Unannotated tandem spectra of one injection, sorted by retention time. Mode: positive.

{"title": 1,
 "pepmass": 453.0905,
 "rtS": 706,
 "ms2": {"453.0971": 27, "259.0651": 100, "217.0172": 24}}

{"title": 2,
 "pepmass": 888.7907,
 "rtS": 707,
 "ms2": {"888.7939": 100, "871.7748": 3, "617.6202": 6, "617.5461": 4, "615.6023": 2, "615.5377": 4, "603.5342": 18, "601.5182": 3, "591.5336": 3, "589.5858": 7, "589.5180": 35, "577.5143": 2, "575.4958": 3, "563.5021": 2}}

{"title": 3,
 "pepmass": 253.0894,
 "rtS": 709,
 "ms2": {"253.0900": 11, "195.0367": 100, "134.9792": 7, "116.9688": 81, "59.0633": 47}}

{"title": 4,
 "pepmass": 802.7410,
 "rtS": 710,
 "ms2": {"802.7375": 69, "785.7134": 4, "369.3516": 100, "184.0744": 6}}

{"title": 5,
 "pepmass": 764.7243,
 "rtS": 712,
 "ms2": {"764.7173": 56, "706.5379": 5, "649.5164": 4, "623.4982": 6, "383.3650": 53, "381.3484": 18, "369.3506": 100, "313.2956": 4, "301.2894": 8, "299.2737": 5, "215.1783": 5, "184.0724": 4}}

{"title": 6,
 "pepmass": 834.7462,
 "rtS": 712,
 "ms2": {"775.5446": 11, "747.4973": 12, "651.5214": 22, "603.5308": 9, "589.5131": 35, "577.5439": 13, "577.5129": 15, "575.4922": 47, "565.5201": 14, "563.5062": 100, "561.4860": 35, "549.4843": 36, "547.4730": 15, "535.4695": 71}}

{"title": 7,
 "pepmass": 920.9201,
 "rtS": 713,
 "ms2": {"903.8591": 10, "675.6680": 4, "649.6793": 5, "649.6450": 20, "647.6313": 100, "621.6127": 74, "619.5836": 10, "605.5438": 5, "577.5206": 19, "575.5008": 14, "549.4861": 7}}

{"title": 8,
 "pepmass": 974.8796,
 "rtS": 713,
 "ms2": {"703.6580": 11, "701.6736": 6, "701.6383": 12, "689.6464": 10, "677.6358": 12, "675.6635": 11, "675.6156": 100, "674.6549": 10, "649.5902": 100, "647.6273": 7, "606.5469": 5, "603.5497": 8, "589.5161": 12, "563.4964": 6}}

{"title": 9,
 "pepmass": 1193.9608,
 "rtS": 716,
 "ms2": {"1193.9594": 100, "1021.9166": 4, "195.0368": 68, "116.9682": 4}}

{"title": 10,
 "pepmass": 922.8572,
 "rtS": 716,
 "ms2": {"922.8555": 96, "651.6093": 7, "649.5877": 71, "623.5742": 100, "621.5581": 20, "577.5190": 6, "369.3507": 7, "367.3354": 5}}

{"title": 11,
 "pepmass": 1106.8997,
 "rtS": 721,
 "ms2": {"1106.8882": 100, "1062.9135": 3, "1048.9160": 4, "1024.9003": 4, "1021.9092": 84, "195.0355": 5}}

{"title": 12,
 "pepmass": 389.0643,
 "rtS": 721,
 "ms2": {"389.0666": 5, "371.0567": 17, "195.0365": 100, "134.9776": 5, "116.9683": 31}}

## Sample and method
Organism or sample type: Homo sapiens
Method: positive mode QTOF
Material: cultured liver cells
Strain: Huh-7
Title: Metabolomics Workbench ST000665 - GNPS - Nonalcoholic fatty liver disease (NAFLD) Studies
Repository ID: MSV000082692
